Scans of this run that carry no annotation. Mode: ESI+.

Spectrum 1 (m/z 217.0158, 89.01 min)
(114.0516 475)|(119.1368 317)|(133.0982 1242)|(135.0938 494)|(147.0836 386)|(155.0987 830)|(156.2019 489)|(157.1136 4021)|(158.0387 9999)|(159.1440 705)|(161.0566 1443)|(173.1605 1265)|(175.0744 928)|(183.1495 1029)|(189.1071 934)|(199.2131 2221)|(200.1562 496)

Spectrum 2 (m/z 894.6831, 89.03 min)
(124.9989 374)|(146.9805 7118)|(184.0717 9999)|(467.2495 336)|(689.6375 3154)|(711.6197 5258)|(835.6103 1343)|(894.6824 483)

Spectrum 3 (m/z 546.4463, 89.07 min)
(281.1186 716)|(310.2114 555)|(343.3536 397)|(345.2318 447)|(346.1705 428)|(352.3719 524)|(353.1109 513)|(447.3428 6088)|(449.3428 507)|(458.3221 451)|(475.4986 914)|(486.2131 529)|(487.4050 536)|(488.3339 1214)|(489.0097 519)|(503.3982 451)|(504.8373 864)|(511.2939 1643)|(524.8830 412)|(528.4027 5502)|(529.4603 9999)|(535.2625 591)

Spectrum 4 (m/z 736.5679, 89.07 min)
(184.0718 9999)|(185.0754 2502)|(186.0761 1064)

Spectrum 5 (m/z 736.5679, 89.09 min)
(183.9907 9999)|(185.0411 1959)|(186.1044 979)|(480.4888 317)|(612.5895 551)|(663.5273 690)|(676.5443 387)|(677.4730 429)|(701.7103 509)|(718.6866 1346)|(719.5035 512)

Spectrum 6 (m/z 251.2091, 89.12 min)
(123.1672 1164)|(124.0645 1929)|(138.0706 1362)|(139.1562 1694)|(140.1437 765)|(152.1251 634)|(153.1158 2189)|(154.0868 9999)|(167.0533 606)|(178.2268 494)|(179.1081 1706)|(180.1169 1218)|(191.1347 4782)|(192.1569 1322)|(193.1201 2973)|(194.2214 3156)|(205.0933 643)|(208.0847 984)|(209.1149 1578)|(215.2365 1101)|(233.1174 5556)|(234.1679 3601)

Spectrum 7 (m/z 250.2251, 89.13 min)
(111.1189 410)|(138.0572 9999)|(140.1082 2472)|(153.0893 3069)|(178.1295 6357)|(179.1215 2417)|(190.1386 3510)|(191.1691 670)|(192.2023 1097)|(193.1836 4536)|(232.2176 1615)|(233.1319 2198)

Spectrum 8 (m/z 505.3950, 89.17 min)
(122.9666 552)|(251.2357 685)|(253.1606 763)|(255.0872 616)|(263.2635 641)|(265.1827 528)|(307.3697 815)|(311.2373 1322)|(332.3049 609)|(343.1723 539)|(351.2982 522)|(387.3683 663)|(417.3004 810)|(443.3448 551)|(445.2743 2263)|(446.3948 850)|(447.3425 2612)|(470.2627 721)|(487.3142 9999)|(488.2661 3283)|(489.4267 567)|(505.4015 7328)

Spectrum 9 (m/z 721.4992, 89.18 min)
(183.9874 9999)|(185.0106 2241)|(269.2487 606)|(437.1414 729)|(441.3627 595)|(479.5633 812)|(497.5008 633)|(537.5339 2165)|(551.5848 897)|(563.2853 618)|(575.4956 591)|(580.5796 1238)|(591.4222 1631)|(597.5720 3881)|(609.3248 1474)|(661.5105 2578)|(663.4480 1788)|(675.5845 812)|(677.4126 1232)|(685.4913 704)|(703.5010 8974)|(705.4856 753)

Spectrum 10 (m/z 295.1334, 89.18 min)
(98.0959 9999)|(114.0891 5995)|(130.9228 5141)|(137.0950 5711)|(162.9845 5819)|(180.9151 7293)|(207.0985 9824)|(222.1293 5698)|(235.1761 8919)|(253.0730 6200)|(253.0970 6852)|(287.8480 5232)

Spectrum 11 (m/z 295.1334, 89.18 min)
(123.1426 732)|(125.1006 435)|(140.1519 582)|(177.2115 430)|(189.2078 494)|(192.1298 438)|(197.0858 606)|(207.1628 681)|(220.1236 413)|(221.1760 655)|(223.2622 2231)|(235.1724 2304)|(235.9991 429)|(237.0646 9999)|(238.2049 2881)|(249.2787 589)|(251.1871 586)|(253.2296 1496)|(259.1945 1135)|(267.2613 1139)|(277.1418 8056)|(278.2862 1885)

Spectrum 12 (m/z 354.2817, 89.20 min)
(103.0573 9999)|(175.0788 6357)|(336.1557 453)|(337.2299 3364)

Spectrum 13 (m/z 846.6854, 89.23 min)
(183.9610 9999)|(547.5184 442)|(549.4808 942)|(573.4519 1327)|(575.4918 1193)|(601.5133 326)|(828.8671 381)|(829.8168 983)

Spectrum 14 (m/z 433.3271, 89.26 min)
(98.9835 9999)|(149.0220 3315)|(208.9514 1770)|(210.9481 2668)|(238.9973 364)|(320.9167 442)

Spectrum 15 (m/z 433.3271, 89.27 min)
(85.0790 3474)|(99.0368 1521)|(127.0340 6874)|(141.0645 7021)|(149.0685 2267)|(210.9548 1006)|(239.0526 583)|(274.0562 883)|(275.1015 9540)|(289.1500 9999)|(293.1089 4060)|(307.2092 2447)|(318.9703 822)|(320.9046 7548)|(321.9007 1150)|(322.9073 5273)|(345.2447 723)|(373.2538 1389)|(374.3328 769)|(375.2980 1133)|(415.3643 2097)|(416.3882 1467)

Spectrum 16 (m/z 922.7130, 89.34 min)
(577.5062 1853)|(601.4343 1203)|(623.6896 428)|(625.4578 594)|(649.4792 924)|(686.5284 635)|(739.7694 410)|(837.6774 9999)|(838.4315 627)|(840.7561 319)|(862.5668 321)|(863.6642 1589)|(904.6893 711)|(905.7733 2243)

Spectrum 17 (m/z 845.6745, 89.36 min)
(184.0055 9999)|(185.0414 2378)|(600.4526 304)|(704.6309 390)|(785.5051 743)|(786.5063 595)|(787.6804 520)|(827.7251 2434)|(828.7319 1695)

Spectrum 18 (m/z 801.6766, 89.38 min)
(184.0383 9999)|(431.1192 338)|(545.5381 387)|(660.6831 583)|(741.6056 377)|(742.5665 330)|(743.4456 897)|(758.6042 534)|(759.6810 690)|(783.6570 3073)|(784.7850 569)

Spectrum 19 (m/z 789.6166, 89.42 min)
(183.9749 9999)|(184.9657 1456)|(185.9591 474)|(648.5892 709)|(649.5396 1555)|(729.8881 645)|(730.6375 483)|(731.5725 398)|(746.5673 651)|(747.4454 1590)|(770.9897 385)|(771.7039 1924)|(772.5560 487)

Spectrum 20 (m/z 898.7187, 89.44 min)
(184.0305 1322)|(577.6839 380)|(599.5732 3806)|(600.9070 668)|(601.5455 4992)|(603.5818 534)|(625.5872 409)|(838.6112 374)|(839.6388 380)|(840.6912 395)|(863.8220 632)|(880.6992 622)|(881.7600 9999)|(882.5988 399)

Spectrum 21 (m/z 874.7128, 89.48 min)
(183.9810 3134)|(185.0360 789)|(186.0449 388)|(573.5313 547)|(575.4995 9369)|(576.5183 863)|(577.5187 6586)|(600.6053 493)|(601.5388 9999)|(603.5555 1550)|(815.6781 404)|(839.6864 961)|(856.7957 500)|(857.7877 6288)

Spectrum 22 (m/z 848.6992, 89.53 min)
(183.9743 1976)|(184.9952 355)|(547.5415 307)|(549.5668 2049)|(551.5100 3733)|(574.8206 529)|(575.5187 9999)|(576.4553 352)|(577.4980 2505)|(603.5699 766)|(789.6886 389)|(830.7106 411)|(831.7373 1507)|(848.7019 478)

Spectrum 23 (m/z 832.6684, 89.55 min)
(184.0011 9999)|(184.8927 372)|(186.0019 506)|(280.9824 360)|(355.0399 1289)|(649.5818 814)|(691.6852 439)|(772.6324 649)|(773.5552 5698)|(774.6144 1022)|(814.7988 1470)

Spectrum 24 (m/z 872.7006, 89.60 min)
(184.0262 9999)|(573.4893 663)|(575.5067 1611)|(599.4885 1675)|(601.6276 501)|(608.5618 348)|(855.7615 2759)

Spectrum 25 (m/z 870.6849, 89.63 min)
(183.9831 9999)|(573.4746 726)|(575.6193 437)|(597.5833 637)|(685.6631 325)|(687.6736 354)|(785.6135 484)|(810.6392 614)|(811.6060 3008)|(812.4047 414)|(835.6090 338)|(852.7319 506)|(853.7461 2055)

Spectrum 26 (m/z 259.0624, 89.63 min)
(90.1038 78)|(102.0984 83)|(114.9127 689)|(122.0969 86)|(156.9592 639)|(156.9981 83)|(162.8602 73)|(173.1774 90)|(186.1248 81)|(202.1575 175)|(217.0162 1197)|(259.0630 9999)

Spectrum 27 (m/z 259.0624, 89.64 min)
(121.0687 957)|(156.9947 2400)|(163.2013 1831)|(171.1481 612)|(173.1069 547)|(175.1536 2074)|(185.0144 1355)|(186.1060 519)|(193.2192 1142)|(199.1481 3203)|(200.1091 2309)|(201.1319 2003)|(202.2164 3032)|(203.2020 2785)|(205.1046 514)|(215.0836 1372)|(217.1642 9999)|(219.1051 1527)|(223.2449 549)|(227.2066 859)|(241.1462 6640)|(242.2197 6088)

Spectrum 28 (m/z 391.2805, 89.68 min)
(71.0734 1120)|(113.0836 3620)|(148.9198 9228)|(166.9671 1687)|(261.0055 2448)|(279.0824 9999)|(331.2640 355)|(373.2908 1068)|(374.2727 409)

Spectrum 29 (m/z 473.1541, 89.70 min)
(103.0748 585)|(116.9671 4853)|(134.9777 314)|(181.0815 301)|(195.0344 9999)|(209.0747 376)|(237.0808 980)|(305.0911 684)|(361.1528 1409)|(417.2161 573)

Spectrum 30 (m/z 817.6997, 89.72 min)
(184.0701 9999)|(185.0286 1262)|(186.0519 440)|(676.6611 350)|(757.6072 398)|(799.7144 1730)

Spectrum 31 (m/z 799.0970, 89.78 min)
(184.0178 5234)|(411.1907 948)|(415.2502 437)|(429.1917 707)|(505.8486 478)|(525.6285 494)|(605.1664 1285)|(615.6818 393)|(657.5757 1770)|(658.6238 1130)|(675.6656 454)|(711.5781 420)|(723.1917 440)|(738.6293 516)|(739.5828 9999)|(740.5781 3659)|(741.4517 1322)|(754.6273 676)|(755.4830 5087)|(756.4806 2201)|(780.8267 1687)|(781.7437 4296)

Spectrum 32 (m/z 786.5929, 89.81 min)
(183.9887 9999)|(645.6312 934)|(726.7615 356)|(727.6149 1185)|(728.6166 415)|(729.6239 319)|(743.4874 1022)|(744.4832 493)|(768.5148 970)|(769.5490 500)

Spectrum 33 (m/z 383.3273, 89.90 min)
(95.0829 562)|(123.0460 745)|(137.0681 1017)|(149.1428 617)|(151.1330 587)|(157.0556 624)|(163.2028 1648)|(191.1110 668)|(193.0577 649)|(247.1499 4733)|(257.1566 908)|(259.2344 744)|(271.1666 815)|(295.2065 691)|(309.2139 1075)|(323.2607 1642)|(325.1373 1121)|(327.0352 3737)|(347.2775 578)|(355.3987 609)|(365.2442 9999)|(366.2696 2098)

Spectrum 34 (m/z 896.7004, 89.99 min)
(183.9740 2583)|(551.5788 1256)|(575.5663 911)|(597.5170 1176)|(599.4923 3244)|(601.5683 792)|(623.4990 463)|(712.5519 793)|(713.7458 1733)|(811.6354 1265)|(835.9269 493)|(836.6537 1803)|(837.6046 9999)|(838.5974 1616)|(861.8070 917)|(878.7083 760)|(879.7405 8129)

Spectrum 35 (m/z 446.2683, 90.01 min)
(157.0285 476)|(213.1746 329)|(253.1458 320)|(314.2749 665)|(358.3466 371)|(366.2664 436)|(372.2938 584)|(386.2632 501)|(388.2012 944)|(390.3305 434)|(400.2894 414)|(402.2989 439)|(404.2283 397)|(411.0280 517)|(412.2882 311)|(428.4147 2873)|(429.2111 2903)|(430.0720 9999)

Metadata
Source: Mus musculus
Strain: C57BL/6J
Material: lung
Method: LC-MS/MS lipidomics, HSS T3 column, Velos Orbitrap, positive mode
Study: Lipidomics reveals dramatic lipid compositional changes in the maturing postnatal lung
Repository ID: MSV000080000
